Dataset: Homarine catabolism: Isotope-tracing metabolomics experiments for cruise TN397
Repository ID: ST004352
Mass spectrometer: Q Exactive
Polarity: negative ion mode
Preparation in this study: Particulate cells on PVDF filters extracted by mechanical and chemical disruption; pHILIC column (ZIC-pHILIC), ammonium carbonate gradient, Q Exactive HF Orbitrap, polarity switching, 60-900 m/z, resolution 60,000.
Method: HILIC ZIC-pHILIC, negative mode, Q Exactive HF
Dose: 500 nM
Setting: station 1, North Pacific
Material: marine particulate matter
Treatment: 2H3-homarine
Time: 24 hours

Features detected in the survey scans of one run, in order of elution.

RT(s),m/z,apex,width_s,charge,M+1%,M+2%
1428,135.9817,4.3e4,6,-,-,-
1429,73.0284,2.9e5,104,-,-,-
1429,106.0161,4.1e4,19,-,-,-
1430,162.0778,4.7e4,7,-,-,-
1430,114.0550,3.9e4,12,-,-,-
1431,84.0444,4.7e4,19,-,-,-
1433,220.0839,5.0e4,10,-,-,-
1433,174.9405,4.6e4,18,-,-,-
1433,143.0354,3.9e4,7,-,-,-
1435,77.0134,3.9e4,10,-,-,-
1439,61.0368,7.1e4,44,-,-,-
1439,214.0805,6.7e4,27,-,-,-
1439,109.0146,5.0e4,13,-,-,-
1439,132.0295,4.3e4,6,-,-,-
1440,61.0087,1.3e5,8,-,-,-
1440,139.0617,5.3e4,10,-,-,-
1440,90.0186,4.3e4,23,-,-,-
1441,185.0464,4.9e4,16,-,-,-
1441,176.0825,4.3e4,8,-,-,-
1442,96.9590,2.3e5,5,-,-,-
1442,61.9982,1.0e5,15,-,-,-
1442,199.1701,5.2e4,11,-,-,-
1443,196.0724,5.7e4,15,-,-,-
1443,114.0380,5.4e4,11,-,-,-
1443,98.0430,4.6e4,18,-,-,-
1443,84.0444,4.1e4,12,-,-,-
1443,119.0605,4.1e4,17,-,-,-
1444,61.0271,9.1e4,27,-,-,-
1444,213.0737,7.2e4,7,-,-,-
1444,84.0207,3.9e4,23,-,-,-
1444,103.0390,8.8e4,8,-,-,-
1445,110.0430,2.1e5,49,-,-,-
1445,115.0390,2.1e5,142,-,-,-
1445,221.0680,6.5e4,23,-,-,-
1445,117.0033,5.7e4,29,-,-,-
1445,76.9689,4.5e4,6,-,-,-
1445,123.0078,4.3e4,17,-,-,-
1445,124.9982,4.0e4,6,-,-,-
1447,115.0503,1.1e5,43,-,-,-
1447,124.0394,8.8e4,25,-,-,-
1447,192.0410,6.4e4,6,-,-,-
1447,169.0613,6.2e4,19,-,-,-
1447,106.0161,5.6e4,14,-,-,-
1447,147.0556,5.4e4,27,-,-,-
1447,125.0540,5.3e4,9,-,-,-
1447,136.0395,5.0e4,14,-,-,-
1447,174.0303,4.7e4,17,-,-,-
1447,126.0663,4.6e4,13,-,-,-
1449,162.0779,4.7e4,16,-,-,-
1449,124.0031,4.2e4,25,-,-,-
1450,61.0030,1.6e5,10,-,-,-
1450,129.0912,1.4e5,99,-,-,-
1450,164.0823,5.9e4,19,-,-,-
1450,220.0839,3.9e4,8,-,-,-
1451,129.0548,9.7e4,75,-,-,-
1451,127.0391,4.6e4,8,-,-,-
1451,100.0223,4.5e4,29,-,-,-
1451,92.9663,4.4e4,9,-,-,-
1451,151.0141,3.8e4,17,-,-,-
1452,92.0495,1.8e5,266,-,-,-
1452,93.0447,8.4e4,49,-,-,-
1452,166.0252,5.7e4,50,-,-,-
1452,156.9424,5.2e4,17,-,-,-
1452,228.0699,4.8e4,55,-,-,-
1452,198.0518,4.3e4,8,-,-,-
1453,208.9497,6.2e4,45,-,-,-
1454,128.0344,2.0e5,75,-,-,-
1454,63.9613,1.1e5,5,-,-,-
1454,66.0166,8.2e4,17,-,-,-
1454,218.0681,6.7e4,27,-,-,-
1454,184.0722,4.7e4,16,-,-,-
1455,112.0142,1.3e5,72,-,-,-
1455,103.0139,7.3e4,62,-,-,-
1455,68.0243,7.0e4,37,-,-,-
1455,114.0380,5.2e4,25,-,-,-
1455,61.0431,4.9e4,7,-,-,-
1455,116.0788,4.1e4,6,-,-,-
1456,195.0521,5.2e4,37,-,-,-
1456,157.0611,4.7e4,20,-,-,-
1456,61.0088,1.9e5,22,-,-,-
1456,112.0268,4.3e4,26,-,-,-
1457,91.0210,2.6e5,114,-,-,-
1457,111.9880,7.3e4,58,-,-,-
1457,114.0550,4.8e4,11,-,-,-
1457,119.0605,3.9e4,6,-,-,-
1458,127.0140,1.4e5,70,-,-,-
1458,61.9982,1.2e5,41,-,-,-
1459,101.0597,2.9e5,123,-,-,-
1459,192.0409,4.5e4,9,-,-,-
1460,148.0144,4.8e4,8,-,-,-
1461,127.0504,3.7e5,60,-,-,-
1461,61.9883,9.1e4,25,-,-,-
1461,125.0711,7.4e4,34,-,-,-
1461,112.0223,6.1e4,14,-,-,-
1461,84.0207,5.5e4,44,-,-,-
1461,172.0068,5.2e4,57,-,-,-
1461,158.0464,4.2e4,13,-,-,-
1462,96.0193,1.4e5,67,-,-,-
1462,214.0814,8.5e4,11,-,-,-
1462,151.0254,6.4e4,35,-,-,-
1462,61.0364,6.2e4,7,-,-,-
1463,123.0554,3.7e5,66,-,-,-
1463,87.0189,2.8e5,90,-,-,-
1463,135.0191,2.4e5,69,-,-,-
1463,97.0033,2.2e5,52,-,-,-
1463,79.0290,1.2e5,65,-,-,-
1463,165.0776,7.5e4,11,-,-,-
1463,223.0835,5.4e4,10,-,-,-
1463,199.0622,5.3e4,15,-,-,-
1463,71.0239,4.0e4,5,-,-,-
1464,84.0080,4.0e5,76,-,-,-
1464,138.0300,4.0e5,71,-,-,-
1464,94.0287,4.0e5,105,-,-,-
1464,100.0030,3.5e5,65,-,-,-
1464,141.0297,2.5e5,66,-,-,-
1464,133.0398,2.2e5,39,-,-,-
1464,115.0139,2.0e5,71,-,-,-
1464,112.0030,2.0e5,59,-,-,-
1464,96.0318,1.0e5,17,-,-,-
1464,63.9613,9.1e4,17,-,-,-
1464,130.0137,7.9e4,53,-,-,-
1464,138.0381,6.8e4,40,-,-,-
1464,232.0841,6.6e4,30,-,-,-
1464,126.0663,6.0e4,34,-,-,-
1464,183.0408,5.4e4,18,-,-,-
1465,115.0391,2.6e5,37,-,-,-
1465,102.0186,2.3e5,61,-,-,-
1465,113.0234,8.7e4,6,-,-,-
1465,117.0547,4.5e4,26,-,-,-
1466,116.0344,1.8e5,59,-,-,-
1466,122.0238,1.1e5,55,-,-,-
1466,168.0773,7.4e4,12,-,-,-
1466,185.0463,5.5e4,16,-,-,-
1466,172.0510,5.4e4,64,-,-,-
1466,227.0577,5.3e4,88,-,-,-
1466,136.0396,5.0e4,12,-,-,-
1467,190.9183,5.4e4,17,-,-,-
1467,145.0400,4.5e4,11,-,-,-
1468,228.0700,4.8e4,6,-,-,-
1468,198.0227,4.3e4,8,-,-,-
1468,197.0676,4.0e4,6,-,-,-
1469,102.0550,1.2e5,75,-,-,-
1470,117.0181,1.2e5,17,-,-,-
1470,92.9663,5.4e4,12,-,-,-
1470,161.0827,5.1e4,7,-,-,-
1470,92.9588,4.4e4,8,-,-,-
1470,99.0440,4.1e4,24,-,-,-
1472,143.0706,5.4e4,18,-,-,-
1472,114.0551,5.1e4,19,-,-,-
1472,192.0410,4.6e4,9,-,-,-
1473,80.0131,5.6e4,35,-,-,-
1473,184.0723,4.3e4,16,-,-,-
1475,112.0394,2.2e5,77,-,-,-
1475,109.0033,1.3e5,51,-,-,-
1475,85.0284,1.2e5,87,-,-,-
1475,61.0271,8.3e4,20,-,-,-
1475,109.0226,6.3e4,47,-,-,-
1475,109.0145,6.2e4,25,-,-,-
1475,216.0890,5.8e4,29,-,-,-
1475,196.0724,5.6e4,39,-,-,-
1475,157.0248,4.4e4,18,-,-,-
1475,124.0541,4.3e4,10,-,-,-
1476,85.0032,3.9e5,65,-,-,-
1476,94.0288,3.5e5,26,-,-,-
1476,85.0396,1.8e5,58,-,-,-
1476,195.0521,5.8e4,25,-,-,-
1476,139.0617,4.8e4,16,-,-,-
1476,80.0004,4.0e4,33,-,-,-
1477,69.0163,1.4e5,62,-,-,-
1477,88.9870,6.4e4,50,-,-,-
1477,99.9880,5.5e4,77,-,-,-
1477,156.9424,5.4e4,29,-,-,-
1477,110.0369,4.6e4,10,-,-,-
1477,120.9714,4.4e4,11,-,-,-
1478,115.0755,4.4e5,95,-,-,-
1478,129.0297,2.6e5,86,-,-,-
1478,71.0127,1.8e5,70,-,-,-
1478,127.0391,5.4e4,29,-,-,-
1479,87.0441,4.0e5,109,-,-,-
1479,105.0447,4.1e5,5,-,-,-
1479,192.0776,4.8e4,30,-,-,-
1480,121.0286,2.9e5,125,-,-,-
1480,106.0160,5.9e4,19,-,-,-
1481,100.0394,2.8e5,121,-,-,-
1481,140.0345,7.5e4,57,-,-,-
1481,122.0431,5.3e4,53,-,-,-
1481,124.0225,4.2e4,10,-,-,-
1481,143.0354,4.2e4,19,-,-,-
1482,105.0447,4.4e5,5,-,-,-
1482,114.0379,3.9e4,7,-,-,-
1483,93.0335,3.5e5,203,-,-,-
1483,61.0431,5.1e4,10,-,-,-
1483,101.9822,3.9e4,21,-,-,-
1484,112.0269,6.4e4,11,-,-,-
1484,115.0058,4.0e4,18,-,-,-
1485,88.0029,3.2e5,76,-,-,-
1485,88.0393,8.9e4,28,-,-,-
1485,164.0823,5.8e4,32,-,-,-
1485,218.0682,5.7e4,18,-,-,-
1486,101.0234,2.6e5,95,-,-,-
1486,158.0463,5.1e4,12,-,-,-
1486,97.0285,4.9e4,11,-,-,-
1486,117.0032,4.8e4,30,-,-,-
1487,105.0448,4.3e5,10,-,-,-
1487,110.0237,3.1e5,70,-,-,-
1487,126.0187,1.6e5,66,-,-,-
1487,139.0141,1.2e5,64,-,-,-
1487,100.9982,8.2e4,43,-,-,-
1487,61.0040,7.6e4,32,-,-,-
1487,214.0813,7.3e4,21,-,-,-
1487,207.9530,4.7e4,36,-,-,-
1487,157.0247,4.6e4,9,-,-,-
1488,165.0411,1.2e5,42,-,-,-
1488,165.0299,6.8e4,72,-,-,-
1488,117.0449,6.7e4,19,-,-,-
1488,134.0239,5.6e4,6,-,-,-
1488,186.0780,5.4e4,19,-,-,-
1488,199.0621,3.9e4,13,-,-,-
1489,72.0080,3.9e5,65,-,-,-
1489,198.0518,5.6e4,6,-,-,-
1489,153.0491,4.4e4,13,-,-,-
1490,169.0613,6.4e4,26,-,-,-
1490,132.0293,5.3e4,18,-,-,-
1490,118.0038,5.2e4,10,-,-,-
1491,190.0618,9.0e4,91,-,-,-
1491,172.0068,6.2e4,10,-,-,-
1491,219.0887,5.1e4,7,-,-,-
1491,185.0104,4.7e4,9,-,-,-
1491,233.0682,4.2e4,9,-,-,-
1491,111.0078,4.1e4,7,-,-,-
1491,89.0233,2.1e5,91,-,-,-
1491,138.0188,1.2e5,86,-,-,-
1491,124.0143,1.0e5,58,-,-,-
1491,99.0077,8.0e4,59,-,-,-
1491,172.9762,4.1e4,15,-,-,-
1492,115.0390,2.6e5,15,-,-,-
1493,93.0196,5.9e4,26,-,-,-
1493,161.0825,4.6e4,8,-,-,-
1493,99.0440,4.1e4,12,-,-,-
1493,98.0430,4.0e4,5,-,-,-
1494,214.0812,8.0e4,6,-,-,-
1495,101.0346,2.6e5,85,-,-,-
1495,61.0363,8.5e4,16,-,-,-
1495,106.0162,6.0e4,9,-,-,-
1495,66.0166,5.5e4,12,-,-,-
1495,100.0223,3.9e4,9,-,-,-
1496,112.9983,2.6e5,86,-,-,-
1496,228.0699,7.9e4,16,-,-,-
1496,68.0243,5.6e4,5,-,-,-
1496,116.0788,4.4e4,6,-,-,-
1498,143.0706,5.7e4,9,-,-,-
